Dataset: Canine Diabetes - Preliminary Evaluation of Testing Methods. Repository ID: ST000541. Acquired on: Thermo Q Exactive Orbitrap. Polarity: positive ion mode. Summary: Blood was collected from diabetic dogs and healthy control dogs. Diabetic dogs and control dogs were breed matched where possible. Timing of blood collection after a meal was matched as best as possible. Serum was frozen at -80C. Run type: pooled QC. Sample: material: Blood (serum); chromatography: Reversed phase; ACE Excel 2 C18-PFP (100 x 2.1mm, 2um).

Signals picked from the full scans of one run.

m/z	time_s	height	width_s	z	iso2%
111.053	895	2.4e5	2	-	-
151.096	895	1.1e5	16	-	-
275.257	895	2.1e5	2	-	-
71.085	895	1.7e5	1	-	-
111.050	895	2.2e5	3	-	-
134.071	895	1.5e5	2	-	-
89.008	895	5.5e5	1	-	-
333.298	895	3.8e5	7	1	-
84.057	895	1.9e5	2	-	-
74.096	895	1.0e5	6	-	-
355.280	896	4.6e5	7	1	-
71.085	896	2.9e5	1	-	-
304.298	896	2.4e5	3	-	-
111.038	896	7.3e5	9	-	-
85.101	896	1.2e5	2	-	-
196.493	896	1.1e5	1	-	-
574.575	896	2.4e5	3	-	-
84.057	896	2.2e5	1	-	-
774.595	896	1.1e5	2	-	-
243.383	896	1.1e5	2	-	-
108.518	897	2.4e5	23	-	-
120.527	897	1.1e5	4	-	-
92.006	897	1.1e5	2	-	-
74.060	897	3.8e5	84	-	-
81.045	897	1.4e5	50	-	-
110.989	897	2.7e5	21	-	-
89.008	898	5.1e5	3	-	-
299.256	898	1.9e5	2	-	-
85.101	898	1.3e5	2	-	-
111.053	898	1.8e5	2	-	-
112.050	898	1.0e5	1	-	-
119.081	898	1.0e5	1	-	-
121.023	898	4.4e5	7	-	-
92.503	898	2.7e5	2	-	-
134.071	898	1.3e5	3	-	-
71.085	899	2.9e5	2	-	-
744.546	899	1.5e5	36	-	-
78.999	899	1.2e5	2	-	-
83.080	899	1.2e5	6	-	-
110.023	900	3.5e5	10	-	-
113.071	900	1.7e5	1	-	-
242.677	900	1.4e5	1	-	-
92.006	900	1.2e5	2	-	-
241.885	900	1.0e5	1	-	-
242.185	900	4.5e5	2	1	-
102.066	900	1.1e5	9	-	-
242.178	900	2.5e5	3	-	-
89.008	900	5.0e5	2	-	-
111.053	900	1.7e5	1	-	-
83.041	900	1.0e5	4	-	-
108.023	901	1.1e5	8	-	-
111.051	901	2.6e5	5	-	-
84.057	901	1.9e5	1	-	-
71.085	901	1.9e5	2	-	-
116.524	901	1.1e5	2	-	-
419.748	901	1.4e5	20	-	-
407.747	901	1.2e5	11	-	-
89.008	901	4.7e5	1	-	-
81.520	901	4.0e5	5	-	-
113.070	902	1.1e5	2	-	-
122.071	902	1.1e5	2	-	-
199.169	902	4.5e5	3	1	-
111.116	902	2.1e5	3	-	-
289.273	903	1.2e5	6	-	-
403.232	903	1.2e5	2	-	-
434.761	903	9.8e4	9	-	-
89.507	903	7.2e5	3	-	-
91.008	903	3.4e5	4	-	-
81.520	903	3.1e5	2	-	-
89.008	904	5.2e5	3	-	-
85.076	904	3.0e5	1	-	-
111.987	904	1.0e5	4	-	-
92.503	904	2.8e5	6	-	-
90.526	904	4.0e5	39	-	-
377.325	904	1.1e5	7	-	-
299.257	905	1.4e5	3	-	-
91.008	905	3.3e5	2	-	-
70.991	905	2.0e5	6	-	-
92.503	906	2.8e5	2	-	-
89.507	906	7.0e5	4	-	-
89.008	906	4.6e5	1	-	-
81.520	906	3.5e5	2	-	-
111.051	906	2.9e5	4	-	-
70.991	906	2.0e5	2	-	-
399.307	906	1.4e5	6	-	-
371.182	907	2.3e5	2	1	-
149.023	907	1.6e5	3	-	-
84.058	907	1.1e5	3	-	-
349.200	907	2.4e5	2	1	-
366.226	907	1.3e5	3	-	-
110.990	907	2.4e5	2	-	-
91.008	907	3.3e5	3	-	-
754.535	908	1.5e5	43	-	-
113.070	908	1.2e5	1	-	-
300.289	908	3.0e5	2	1	-
92.006	908	1.3e5	11	-	-
85.076	908	6.8e5	1	-	-
89.507	908	6.7e5	3	-	-
89.008	909	4.9e5	4	-	-
81.520	909	3.2e5	3	-	-
70.991	909	1.5e5	2	-	-
112.050	909	9.9e4	2	-	-
91.005	910	1.3e5	2	-	-
91.008	910	3.3e5	2	-	-
103.086	910	2.3e5	1	-	-
128.118	910	1.7e5	2	-	-
113.070	910	1.6e5	1	-	-
126.103	910	1.2e5	2	-	-
81.520	911	3.0e5	1	-	-
113.071	911	1.7e5	1	-	-
84.058	911	1.1e5	2	-	-
433.760	911	2.1e5	96	-	-
89.507	911	5.8e5	1	-	-
111.051	911	2.7e5	5	-	-
70.991	911	1.9e5	4	-	-
89.008	911	4.4e5	3	-	-
443.239	911	2.9e5	2	1	-
125.096	912	5.2e5	2	-	-
279.158	912	2.1e5	3	1	-
438.284	912	2.5e5	2	1	-
143.106	912	1.4e5	3	-	-
403.247	912	1.0e5	2	-	-
85.076	912	3.8e5	1	-	-
103.086	913	1.5e5	1	-	-
92.503	913	3.2e5	12	-	-
81.520	913	2.8e5	2	-	-
92.006	913	1.1e5	3	-	-
424.305	914	1.4e5	3	1	-
407.278	914	5.7e5	3	1	5
110.023	914	2.6e5	2	-	-
149.023	914	1.9e5	5	-	-
429.260	914	3.7e5	2	1	-
110.989	914	2.9e5	4	-	-
113.070	914	1.7e5	1	-	-
111.054	914	1.5e5	1	-	-
128.118	914	1.4e5	1	-	-
111.986	914	1.1e5	4	-	-
140.082	914	1.1e5	1	-	-
102.066	914	1.0e5	16	-	-
89.507	915	6.2e5	2	-	-
85.076	915	5.5e5	1	-	-
91.008	915	3.4e5	7	-	-
85.076	915	3.7e5	1	-	-
89.008	916	4.7e5	3	-	-
81.520	916	3.1e5	3	-	-
112.049	916	1.1e5	6	-	-
356.351	917	2.8e5	3	1	-
338.341	917	1.9e5	3	1	-
92.006	917	1.4e5	4	-	-
378.333	917	1.0e5	2	-	-
111.986	917	9.9e4	2	-	-
85.076	917	3.8e5	1	-	-
89.507	918	6.4e5	4	-	-
81.520	918	3.1e5	1	-	-
89.008	919	5.0e5	1	-	-
113.070	919	1.5e5	1	-	-
84.057	919	1.0e5	2	-	-
81.520	919	3.0e5	2	-	-
110.989	919	2.8e5	2	-	-
111.986	919	1.1e5	2	-	-
89.507	919	5.7e5	1	-	-
85.076	920	5.8e5	1	-	-
394.351	920	1.2e5	5	1	-
126.102	920	1.1e5	2	-	-
89.008	920	4.0e5	1	-	-
70.991	921	2.0e5	9	-	-
84.058	921	1.0e5	3	-	-
85.076	921	4.1e5	1	-	-
113.070	921	2.2e5	1	-	-
128.118	921	1.1e5	2	-	-
111.986	921	1.0e5	5	-	-
81.520	921	2.9e5	4	-	-
89.008	922	4.5e5	1	-	-
356.351	922	2.6e5	3	-	-
338.341	922	1.9e5	3	1	-
378.333	922	1.1e5	2	-	-
85.076	922	3.2e5	1	-	-
112.049	922	1.1e5	2	-	-
89.507	923	5.9e5	2	-	-
91.008	923	3.6e5	3	-	-
70.991	923	1.6e5	2	-	-
113.070	923	3.5e5	1	-	-
81.045	923	2.9e5	3	-	-
103.086	923	2.4e5	1	-	-
140.082	923	1.3e5	1	-	-
110.989	924	2.9e5	2	-	-
856.583	924	3.6e5	41	-	-
111.054	924	1.1e5	1	-	-
89.507	924	5.9e5	1	-	-
85.076	924	5.1e5	1	-	-
857.587	924	2.0e5	39	-	-
84.057	925	1.2e5	1	-	-
112.049	925	1.1e5	3	-	-
70.991	925	1.9e5	2	-	-
81.520	925	2.6e5	2	-	-
350.325	925	1.4e5	4	-	-
89.507	926	6.2e5	1	-	-
113.070	926	4.7e5	1	-	-
103.086	926	3.4e5	1	-	-
128.118	926	2.6e5	1	-	-
126.102	926	2.3e5	1	-	-
122.071	926	2.3e5	1	-	-
140.082	926	1.7e5	1	-	-
128.082	926	1.7e5	1	-	-
112.086	926	1.2e5	1	-	-
92.006	926	1.2e5	9	-	-
70.991	926	1.9e5	2	-	-
111.986	926	1.0e5	5	-	-
110.989	927	2.9e5	5	-	-
111.054	927	1.3e5	2	-	-
89.507	927	5.4e5	1	-	-
279.158	928	1.9e5	4	-	-
149.023	928	1.8e5	3	-	-
89.507	929	5.7e5	2	-	-
113.070	929	3.1e5	1	-	-
81.520	929	2.8e5	7	-	-
103.086	929	2.4e5	2	-	-
89.008	929	4.9e5	7	-	-
429.260	929	1.8e5	3	1	-
92.006	929	1.2e5	3	-	-
407.278	929	1.6e5	3	1	-
110.991	930	1.7e5	1	-	-
113.070	930	3.1e5	2	-	-
128.082	930	1.2e5	2	-	-
112.048	930	1.1e5	4	-	-
111.050	930	3.0e5	5	-	-
128.118	931	2.0e5	4	-	-
126.102	931	1.6e5	4	-	-
442.406	931	1.1e5	39	-	-
84.058	931	1.0e5	2	-	-
89.507	931	5.3e5	1	-	-
140.082	931	1.4e5	4	-	-
85.076	931	5.9e5	1	-	-
91.008	931	3.6e5	8	-	-
110.990	931	2.9e5	4	-	-
89.008	932	4.4e5	1	-	-
111.987	932	1.2e5	4	-	-
92.503	932	3.3e5	15	-	-
110.023	932	2.9e5	80	-	-
89.507	932	6.0e5	3	-	-
84.058	933	1.1e5	2	-	-
85.076	933	8.0e5	1	-	-
92.006	933	1.1e5	3	-	-
70.991	934	2.1e5	6	-	-
111.051	934	3.0e5	4	-	-
112.049	934	1.2e5	4	-	-
102.066	934	1.0e5	9	-	-
103.086	934	2.1e5	2	-	-
128.118	934	1.9e5	2	-	-
84.057	934	1.1e5	2	-	-
91.008	935	3.5e5	4	-	-
858.593	935	1.2e5	35	-	-
92.006	935	1.2e5	3	-	-
81.520	936	3.0e5	1	-	-
113.070	936	1.9e5	1	-	-
311.293	936	1.2e5	3	1	-
744.589	936	1.3e5	7	-	-
126.102	936	1.2e5	3	-	-
130.533	936	1.1e5	5	-	-
89.008	936	4.8e5	6	-	-
91.008	936	3.9e5	2	-	-
84.057	937	1.0e5	2	-	-
112.049	937	1.2e5	2	-	-
81.520	937	2.9e5	2	-	-
97.514	937	1.2e5	3	-	-
92.006	937	1.0e5	1	-	-
70.991	938	2.0e5	2	-	-
111.054	938	1.7e5	1	-	-
78.999	938	1.1e5	10	-	-
112.048	938	1.3e5	13	-	-
111.051	938	3.1e5	17	-	-
84.057	938	1.3e5	1	-	-
103.086	938	2.1e5	1	-	-
92.006	938	1.1e5	3	-	-
102.066	939	1.1e5	5	-	-
113.070	939	3.3e5	1	-	-
128.118	939	3.2e5	1	-	-
126.102	939	2.3e5	1	-	-
153.113	939	1.2e5	1	-	-
70.991	939	1.6e5	1	-	-
81.520	939	2.5e5	2	-	-
93.503	940	1.3e5	9	-	-
371.100	940	4.0e5	3	1	17
560.131	940	2.1e5	2	-	-
519.138	940	2.4e5	3	1	31
561.128	940	1.5e5	3	1	-
223.062	940	1.1e5	3	-	-
559.130	940	3.5e5	3	-	-
174.956	940	1.3e5	48	-	-
89.507	940	5.9e5	3	-	-
537.148	940	9.9e4	3	-	-
91.008	941	4.2e5	4	-	-
113.070	941	3.4e5	1	-	-
103.086	941	2.9e5	1	-	-
128.118	941	2.4e5	1	-	-
126.102	941	1.8e5	1	-	-
140.081	941	1.2e5	2	-	-
128.082	941	1.1e5	4	-	-
84.057	941	1.0e5	1	-	-
111.053	941	2.1e5	1	-	-
92.503	942	3.2e5	2	-	-
89.008	942	5.1e5	4	-	-
91.008	942	4.1e5	10	-	-
110.989	942	3.3e5	15	-	-
103.050	942	2.9e5	333	-	-
81.520	942	2.5e5	6	-	-
111.986	942	1.1e5	1	-	-
70.991	942	2.0e5	7	-	-
823.600	942	1.2e5	89	-	-
771.610	943	1.7e5	33	-	-
766.573	943	1.0e5	28	-	-
748.584	943	2.8e5	48	-	-
84.058	943	1.2e5	2	-	-
235.205	944	1.0e5	3	-	-
85.076	944	7.2e5	1	-	-
92.006	944	1.1e5	7	-	-
89.507	944	5.3e5	4	-	-
389.267	944	1.1e5	4	-	-
161.132	944	1.0e5	11	-	-
113.070	945	1.6e5	1	-	-
126.103	945	1.1e5	2	-	-
85.076	945	2.7e5	1	-	-
732.551	946	1.4e5	41	-	-
141.983	946	2.8e5	241	-	-
286.905	946	1.1e5	63	-	-
832.579	946	4.7e5	58	-	-
113.070	946	3.5e5	1	-	-
103.086	946	2.1e5	1	-	-
749.587	946	1.4e5	38	-	-
140.082	946	1.4e5	1	-	-
270.278	947	3.0e5	3	1	-
81.520	947	2.6e5	1	-	-
84.058	947	1.3e5	3	-	-
367.188	948	1.2e5	3	-	-
84.057	948	1.2e5	1	-	-
135.066	948	1.0e5	6	-	-
89.506	948	5.5e5	1	-	-
111.066	948	1.2e5	10	-	-
127.111	948	4.9e5	3	1	-
773.586	948	3.1e5	97	1	-
405.262	948	2.8e5	3	1	-
149.023	948	9.9e4	4	-	-
768.590	949	7.1e5	58	-	-
422.289	949	4.9e5	2	1	-
427.244	949	3.9e5	2	1	-
796.581	949	6.7e5	59	1	-
371.357	949	4.9e5	35	-	-
81.520	949	2.6e5	2	-	-
111.054	949	2.0e5	2	-	-
112.050	949	1.3e5	3	-	-
109.101	949	1.0e5	5	-	-
121.015	949	1.1e5	3	-	-
822.596	949	2.4e5	97	-	-
126.102	949	1.3e5	1	-	-
140.082	949	1.3e5	3	-	-
770.604	949	3.6e5	55	-	-
113.070	949	2.6e5	1	-	-
70.991	949	2.3e5	4	-	-
89.507	950	5.7e5	1	-	-
84.057	950	1.2e5	1	-	-
792.591	950	1.6e5	37	-	-
111.986	950	1.3e5	7	-	-
92.503	951	3.4e5	8	-	-
256.915	951	2.4e5	77	-	-
81.520	951	2.3e5	2	-	-
111.053	951	2.2e5	1	-	-
800.615	951	2.0e5	42	1	-
772.583	951	5.7e5	107	-	-
798.593	951	1.6e5	44	-	-
139.988	951	7.1e5	244	-	-
92.006	952	1.4e5	6	-	-
769.593	952	3.9e5	50	-	-
113.070	952	2.7e5	1	-	-
258.911	952	1.1e5	36	-	-
102.066	952	1.0e5	4	-	-
821.627	952	1.5e5	42	-	-
87.092	952	1.2e5	3	-	-
84.057	952	1.2e5	2	-	-
325.936	952	1.1e5	55	-	-
89.507	953	5.6e5	5	-	-
89.008	953	4.8e5	11	-	-
91.008	953	3.8e5	2	-	-
87.055	953	1.1e5	1	-	-
92.503	954	3.3e5	5	-	-
811.663	954	1.3e5	3	-	-
81.520	954	2.5e5	3	-	-
85.076	955	5.9e5	1	-	-
114.518	955	1.1e5	14	-	-
89.008	955	4.2e5	1	-	-
128.118	955	1.9e5	1	-	-
126.102	955	1.7e5	2	-	-
91.008	955	3.7e5	2	-	-
118.028	955	2.9e5	125	-	-
85.076	956	3.9e5	1	-	-
436.230	956	2.2e5	76	1	-
78.999	956	1.2e5	5	-	-
207.017	956	1.1e5	116	-	-
100.014	956	2.2e5	21	-	-
85.076	957	6.1e5	1	-	-
84.057	957	1.2e5	3	-	-
